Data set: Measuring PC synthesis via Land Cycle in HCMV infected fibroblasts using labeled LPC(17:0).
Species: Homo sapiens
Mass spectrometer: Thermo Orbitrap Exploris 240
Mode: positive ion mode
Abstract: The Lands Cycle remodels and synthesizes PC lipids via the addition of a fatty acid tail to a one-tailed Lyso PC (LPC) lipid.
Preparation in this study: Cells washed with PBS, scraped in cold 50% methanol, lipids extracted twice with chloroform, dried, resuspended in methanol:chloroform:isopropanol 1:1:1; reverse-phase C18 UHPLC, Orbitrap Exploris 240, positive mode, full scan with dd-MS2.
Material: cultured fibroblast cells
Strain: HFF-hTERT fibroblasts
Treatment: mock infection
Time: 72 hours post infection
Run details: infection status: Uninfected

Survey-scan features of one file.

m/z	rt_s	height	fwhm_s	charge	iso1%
442.2951	1074	8.7e4	411	-	-
945.8662	1074	5.7e4	54	-	-
448.2693	1075	1.3e5	419	-	-
532.3631	1075	7.1e4	141	-	-
446.2900	1075	4.7e4	148	-	-
562.4100	1076	2.5e5	386	-	-
422.2173	1076	2.0e5	434	-	-
484.3843	1076	1.5e5	391	-	-
503.3559	1076	1.4e5	152	-	-
988.9223	1076	6.7e4	22	-	-
431.2428	1077	8.2e4	81	-	-
335.2791	1077	7.5e4	323	-	-
506.3111	1077	5.3e4	194	-	-
521.4393	1077	5.4e4	77	-	-
466.1447	1079	6.5e4	139	-	-
656.5820	1080	3.4e5	485	-	-
528.4107	1080	1.8e5	522	-	-
586.4524	1080	1.8e5	539	-	-
210.1205	1080	1.2e5	485	-	-
988.9228	1080	5.7e4	7	1	67
491.2311	1080	5.5e4	72	-	-
396.3472	1080	5.3e4	60	-	-
371.1012	1080	4.8e4	32	-	-
488.3370	1081	8.6e4	206	-	-
700.2514	1081	6.5e4	40	-	-
465.2675	1081	5.0e4	127	-	-
548.3581	1082	9.6e4	111	-	-
512.2642	1082	6.9e4	152	-	-
568.3630	1083	4.4e5	463	-	-
536.3371	1083	5.3e4	223	-	-
502.3526	1087	3.4e5	467	-	-
395.2258	1087	3.4e5	513	1	12
460.3057	1087	2.2e5	320	-	-
550.3526	1087	2.0e5	478	-	-
440.3581	1087	1.2e5	412	-	-
611.4132	1087	6.8e4	33	-	-
420.2461	1087	6.2e4	96	-	-
478.3890	1087	5.1e5	489	-	-
520.3632	1087	4.4e5	440	-	-
600.5196	1087	3.6e5	368	-	-
630.4784	1087	1.5e5	459	-	-
783.7256	1087	1.2e5	142	-	-
405.2101	1087	7.5e4	224	-	-
741.6791	1087	5.7e4	154	-	-
485.3877	1087	5.0e4	234	-	-
966.8471	1087	4.8e4	27	-	-
647.2976	1087	4.7e4	205	-	-
904.8316	1088	8.0e4	59	-	-
341.1746	1088	4.8e4	154	-	-
626.2329	1089	4.9e4	103	-	-
573.4916	1090	5.8e4	49	-	-
988.9232	1096	6.2e4	45	-	-
757.3549	1096	5.8e4	153	-	-
726.3688	1096	7.6e4	124	-	-
712.6444	1097	1.6e5	255	-	-
341.2685	1097	9.3e4	169	-	-
542.4262	1098	1.7e5	552	-	-
380.3522	1098	9.7e4	178	1	30
295.1903	1100	5.2e4	61	-	-
394.1780	1101	5.5e4	37	-	-
413.1930	1103	4.9e4	185	-	-
529.4140	1104	5.7e4	46	-	-
485.2725	1108	2.0e5	370	-	-
646.4733	1110	7.0e4	170	-	-
718.5305	1110	7.0e4	341	-	-
954.8470	1110	5.2e4	21	-	-
573.4400	1113	7.2e4	255	-	-
768.7067	1113	6.3e4	95	-	-
610.4099	1117	1.3e5	369	-	-
658.4098	1118	6.5e4	165	-	-
514.3949	1124	9.3e4	292	-	-
720.4101	1124	6.7e4	229	-	-
302.3052	1124	6.4e4	120	-	-
563.4142	1128	1.0e5	127	-	-
414.2695	1135	2.6e5	585	-	-
572.4882	1137	1.4e5	365	-	-
498.3999	1138	1.3e5	491	-	-
535.1525	1138	6.5e4	214	-	-
330.3366	1138	4.8e4	81	-	-
401.1845	1140	6.8e4	76	-	-
786.4931	1142	4.7e4	179	-	-
410.3476	1142	8.0e4	382	-	-
702.3995	1143	8.7e4	120	-	-
660.4890	1150	1.4e5	420	-	-
674.5044	1150	1.3e5	402	-	-
455.1676	1154	4.8e4	77	-	-
447.3467	1158	5.3e4	37	-	-
602.4472	1159	9.3e4	182	-	-
962.9087	1159	4.8e4	39	-	-
449.1546	1159	4.8e4	16	-	-
286.3015	1161	8.0e4	316	-	-
752.3995	1166	5.1e4	15	-	-
452.3217	1171	4.7e4	104	-	-
592.4626	1174	2.2e5	576	-	-
878.8164	1174	6.1e4	21	-	-
258.2701	1175	9.0e4	150	-	-
748.5408	1176	4.7e4	59	-	-
209.2012	1186	7.3e4	263	-	-
399.3379	1188	4.8e4	134	-	-
906.8473	1189	5.2e4	24	-	-
904.8295	1189	5.2e4	3	-	-
979.8505	1189	5.1e4	73	-	-
700.2515	1193	5.8e4	124	-	-
904.8312	1193	5.6e4	9	-	-
357.3183	1197	8.5e4	243	-	-
507.3655	1200	1.1e5	232	-	-
479.3923	1201	1.7e5	419	-	-
878.8168	1205	6.3e4	45	-	-
499.4033	1206	4.8e4	76	-	-
904.8312	1207	6.1e4	14	-	-
762.2166	1212	4.7e4	38	-	-
363.1566	1214	1.6e5	585	-	-
426.3425	1214	6.6e4	86	-	-
962.9091	1216	6.0e4	23	-	-
423.2204	1221	5.4e4	22	-	-
593.4658	1225	4.8e4	250	-	-
704.5149	1226	9.1e4	136	-	-
454.3738	1226	1.0e5	324	-	-
543.4295	1228	7.0e4	66	-	-
904.8312	1228	6.9e4	16	-	-
631.4817	1230	6.2e4	32	-	-
616.4627	1236	1.9e5	490	-	-
904.8316	1236	7.0e4	19	-	-
474.0711	1244	1.5e5	227	-	-
794.4465	1247	5.1e4	55	-	-
312.3260	1253	7.1e4	189	-	-
258.2701	1258	7.6e4	107	-	-
420.3448	1263	7.3e4	179	-	-
536.4001	1269	1.4e5	488	-	-
467.2621	1271	9.3e4	321	-	-
490.3162	1274	6.1e4	77	-	-
904.8317	1276	6.9e4	49	-	-
521.7724	1281	5.6e4	11	-	-
450.3577	1281	2.7e5	470	-	-
464.3734	1282	1.2e5	348	-	-
962.9089	1282	6.1e4	11	1	61
660.5922	1285	4.8e4	34	-	-
513.8425	1286	1.1e5	61	-	-
401.1846	1288	5.9e4	136	-	-
285.1539	1295	5.9e4	24	-	-
358.3679	1298	1.1e5	406	-	-
835.2376	1302	4.8e4	57	-	-
979.8507	1303	5.0e4	34	-	-
878.8160	1304	8.3e4	9	-	-
490.3891	1304	6.1e4	10	-	-
748.5411	1305	5.2e4	12	1	48
435.3217	1307	9.6e4	10	-	-
613.5147	1307	7.8e4	5	-	-
675.5079	1307	5.8e4	14	-	-
512.3371	1307	5.2e4	16	-	-
641.5459	1307	5.0e4	9	-	-
274.2740	1308	1.5e5	582	-	-
295.9565	1308	1.2e5	21	-	-
585.4838	1308	7.7e4	5	-	-
919.7145	1308	6.6e4	14	-	-
445.2697	1308	6.1e4	9	-	-
690.4994	1308	5.0e4	17	-	-
599.1160	1309	9.4e4	6	-	-
446.2902	1309	7.7e4	7	-	-
310.0085	1309	6.2e4	35	-	-
902.7275	1309	6.1e4	131	-	-
594.2620	1309	5.0e4	49	-	-
520.3330	1309	1.2e5	5	-	-
543.3404	1309	7.5e4	5	-	-
920.5565	1309	7.4e4	5	1	48
476.3065	1309	6.6e4	5	-	-
876.5306	1309	5.2e4	5	-	-
491.3090	1309	4.8e4	7	-	-
877.5338	1309	4.7e4	3	-	-
445.2334	1310	2.0e5	7	1	26
564.3590	1310	1.7e5	5	1	20
608.3853	1310	1.3e5	5	-	-
397.1412	1310	1.3e5	28	1	27
565.3534	1310	7.8e4	5	2	69
661.4109	1310	5.1e4	7	2	88
579.4022	1311	1.8e5	19	1	31
607.4336	1311	1.6e5	16	1	43
652.4113	1311	8.1e4	5	-	-
964.5831	1311	6.8e4	7	1	49
587.3664	1311	6.2e4	7	2	114
635.4648	1312	9.1e4	18	1	56
439.1883	1312	8.1e4	17	1	29
609.3796	1312	7.8e4	9	2	64
425.1362	1312	7.4e4	13	-	-
457.1988	1312	6.2e4	23	1	31
631.3927	1312	5.9e4	10	2	66
663.4960	1312	5.6e4	20	-	-
696.4375	1312	5.6e4	7	-	-
487.1882	1312	5.3e4	16	-	-
497.3819	1314	1.1e5	12	1	24
505.1989	1314	8.9e4	21	1	35
278.2453	1314	2.3e5	243	-	-
288.9219	1314	1.0e5	28	-	-
420.8850	1314	7.2e4	12	-	-
624.8474	1315	6.0e4	12	-	-
306.2766	1316	1.4e5	561	-	-
692.8347	1316	7.1e4	12	-	-
719.8535	1316	5.4e4	11	-	-
242.9254	1316	4.8e4	15	-	-
430.9139	1317	3.0e5	12	1	8
634.8762	1317	1.3e5	11	-	-
551.3710	1317	1.2e5	18	1	34
838.8375	1317	1.0e5	9	-	-
362.9264	1317	1.0e5	11	-	-
760.8219	1317	7.4e4	12	-	-
608.8770	1317	5.5e4	13	-	-
488.8724	1317	5.1e4	12	-	-
226.9515	1318	3.2e5	14	-	-
566.8888	1318	2.0e5	11	1	9
498.9014	1318	1.9e5	12	-	-
702.8635	1318	1.9e5	9	1	15
770.8506	1318	1.4e5	8	-	-
556.8599	1318	4.9e4	15	-	-
447.9041	1318	4.8e4	13	-	-
379.1307	1319	1.9e5	19	-	-
429.2403	1320	1.3e5	19	-	-
446.8879	1320	4.7e4	16	-	-
790.5592	1328	5.2e4	32	-	-
209.1172	1350	1.4e5	6	-	-
485.8117	1354	8.8e4	6	-	-
209.1172	1356	1.2e5	10	-	-
379.0138	1358	6.6e4	9	-	-
513.8429	1361	8.8e4	3	-	-
209.1172	1363	1.0e5	8	-	-
513.8428	1369	5.2e4	8	-	-
209.1172	1371	9.6e4	14	-	-
209.1172	1410	7.8e4	35	-	-
214.9176	1417	7.8e4	85	-	-
350.8924	1417	6.7e4	89	-	-
282.9049	1417	6.1e4	78	-	-
209.1172	1552	8.0e4	139	-	-
209.1171	1578	1.1e5	7	-	-
276.1957	1586	4.7e4	12	-	-
274.2740	1587	1.4e5	12	1	22
464.2641	1587	7.7e4	21	1	25
295.1902	1589	5.0e4	19	-	-
484.2691	1590	2.6e5	84	1	33
277.1797	1591	8.1e4	28	-	-
660.3528	1592	6.0e4	15	1	49
558.4210	1592	6.1e4	24	-	-
493.2583	1593	4.7e4	20	-	-
358.2012	1594	5.8e5	86	-	-
209.1172	1594	3.2e5	44	-	-
720.4100	1594	7.5e4	12	1	34
223.0636	1594	5.9e4	25	-	-
418.2587	1595	3.7e5	35	1	28
616.4627	1595	1.6e5	15	1	34
221.1172	1595	1.0e5	20	-	-
704.5148	1595	7.8e4	13	1	33
602.4472	1595	5.5e4	12	-	-
514.3948	1595	5.2e4	35	-	-
249.1849	1595	5.0e4	12	-	-
478.3162	1596	3.4e5	22	1	32
423.2142	1596	2.4e5	83	-	-
483.2716	1596	2.1e5	18	1	24
660.4888	1596	1.3e5	13	1	41
453.2247	1596	8.0e4	58	-	-
302.3052	1596	7.5e4	12	-	-
848.5141	1596	7.1e4	7	1	54
725.3654	1596	6.0e4	8	1	53
258.2699	1596	5.4e4	10	-	-
327.0779	1596	5.4e4	17	-	-
484.3842	1596	1.2e5	15	-	-
251.1641	1596	9.6e4	23	-	-
371.1626	1596	8.1e4	13	-	-
804.4884	1596	7.5e4	9	-	-
309.2060	1596	6.6e4	12	-	-
562.4098	1596	6.6e4	13	1	37
892.5401	1596	5.6e4	12	1	47
572.4366	1597	1.7e5	12	1	32
528.4105	1597	1.4e5	21	1	39
359.2045	1597	1.3e5	86	-	-
674.5042	1597	1.3e5	13	-	-
448.2693	1597	6.4e4	33	-	-
642.3421	1598	1.2e5	12	-	-
502.3526	1598	1.1e5	17	1	36
760.4622	1598	6.4e4	10	-	-
330.3365	1598	5.8e4	11	-	-
466.2587	1599	2.3e5	18	1	35
526.3162	1599	2.2e5	16	1	33
471.2141	1599	1.4e5	16	1	31
396.3320	1599	7.6e4	16	-	-
550.3525	1599	7.0e4	17	-	-
470.3686	1599	4.9e4	29	-	-
630.4783	1600	1.5e5	14	1	43
531.2715	1600	1.2e5	13	-	-
574.3160	1600	8.6e4	11	-	-
718.5304	1600	7.1e4	14	1	56
617.3840	1601	6.7e4	4	2	55
595.3713	1601	6.0e4	6	-	-
675.5074	1601	4.9e4	12	-	-
708.3579	1601	4.7e4	9	-	-
702.3994	1601	1.2e5	13	-	-
678.4780	1601	5.8e4	12	-	-
688.5199	1601	5.6e4	6	-	-
385.1784	1601	5.3e4	8	-	-
210.1206	1601	5.0e4	24	-	-
722.5043	1601	4.8e4	9	1	48
586.4522	1602	1.7e5	16	1	52
542.4261	1602	1.7e5	16	1	35
399.2506	1602	1.3e5	13	-	-
440.3580	1602	1.3e5	12	1	25
600.4678	1602	8.4e4	10	1	42
258.2700	1602	7.9e4	4	-	-
643.3454	1602	7.5e4	10	-	-
864.5243	1602	7.2e4	10	-	-
335.2791	1602	6.8e4	14	-	-
908.5501	1602	6.4e4	12	1	63
590.4259	1602	5.9e4	16	-	-
767.4119	1602	5.7e4	10	-	-
952.5767	1602	5.2e4	15	-	-
634.4520	1602	5.0e4	12	-	-
430.2587	1602	4.7e4	24	-	-
454.3737	1603	1.1e5	16	-	-
762.4564	1603	7.2e4	12	1	56
414.2638	1603	6.5e4	17	-	-
707.3546	1603	6.4e4	8	-	-
476.3004	1603	5.5e4	14	-	-
644.4939	1603	5.5e4	16	-	-
403.2326	1604	1.1e5	16	1	23
419.2346	1604	5.3e4	12	-	-
498.3999	1605	1.4e5	16	-	-
425.2145	1605	1.2e5	15	-	-
556.4415	1605	9.6e4	11	-	-
703.4027	1605	5.5e4	16	-	-
820.4983	1605	5.5e4	12	-	-
746.5617	1605	4.9e4	7	-	-
953.5806	1605	4.8e4	8	-	-
504.3528	1606	9.0e4	14	1	25
430.3890	1606	8.8e4	10	-	-
512.4155	1606	8.4e4	15	-	-
500.3944	1606	2.5e5	14	-	-
358.3679	1606	1.6e5	15	1	31
614.4834	1606	1.3e5	12	1	37
519.2608	1606	8.6e4	9	1	41
702.5355	1606	6.6e4	9	-	-
468.3893	1606	6.0e4	9	-	-
490.3162	1606	5.4e4	14	-	-
865.5269	1606	4.8e4	12	-	-
475.2971	1607	2.2e5	11	-	-
497.2789	1607	1.5e5	11	1	26
658.5096	1607	1.2e5	9	1	39
410.3476	1607	8.9e4	17	-	-
424.3632	1607	6.9e4	12	-	-
363.1720	1607	6.7e4	8	-	-
671.5314	1607	5.6e4	6	-	-
492.3235	1608	1.1e5	11	1	29
576.4174	1608	6.2e4	10	-	-
570.4572	1609	1.7e5	13	1	32
482.4050	1609	1.3e5	15	-	-
776.4724	1609	5.8e4	7	-	-
732.4461	1609	5.0e4	13	-	-
251.0467	1610	1.2e5	18	-	-
355.0698	1610	7.1e4	23	-	-
349.2947	1610	7.0e4	14	-	-
526.4312	1610	2.0e5	9	1	29
628.4990	1610	9.9e4	12	-	-
371.1012	1610	8.7e4	23	-	-
501.3977	1610	7.2e4	14	-	-
672.5251	1611	8.0e4	12	-	-
395.2257	1612	8.6e4	36	-	-
228.2321	1612	7.0e4	16	-	-
382.1706	1612	4.9e4	49	-	-
520.3630	1613	7.1e4	18	-	-
396.3471	1613	6.4e4	15	1	32
584.4728	1614	1.1e5	14	1	52
394.3527	1614	5.2e4	16	-	-
438.3787	1615	9.5e4	16	1	38
405.2101	1615	4.9e4	24	-	-
437.2726	1615	1.0e5	81	-	-
540.4468	1615	1.0e5	15	1	49
258.2701	1616	1.9e5	21	-	-
622.5148	1616	1.2e5	7	1	36
299.0616	1616	6.8e4	39	-	-
496.4207	1617	1.1e5	12	-	-
420.3320	1617	5.5e4	13	-	-
718.5304	1618	5.1e4	9	-	-
313.2736	1619	1.6e5	13	-	-
380.3522	1619	1.1e5	18	-	-
452.3945	1619	8.2e4	12	-	-
354.2694	1619	5.1e4	16	-	-
628.1942	1620	6.9e4	7	1	46
257.2608	1620	6.8e4	21	-	-
812.5403	1620	4.9e4	30	-	-
511.5195	1620	1.4e5	17	1	41
278.2453	1621	4.7e5	19	1	21
398.3629	1621	4.5e5	16	1	28
372.3472	1621	7.2e4	14	-	-
270.2790	1621	6.6e4	19	1	30
394.2224	1622	3.9e5	94	-	-
353.2661	1622	2.2e5	14	-	-
760.5842	1622	8.4e4	58	-	-
408.3683	1622	5.1e4	12	-	-
568.3630	1623	7.8e4	81	-	-
425.1741	1623	7.5e4	4	-	-
422.2173	1623	6.8e4	75	-	-
331.2842	1623	6.1e4	8	-	-
420.3447	1624	1.3e5	14	-	-
282.2790	1624	1.1e5	16	-	-
539.5509	1624	9.6e4	12	-	-
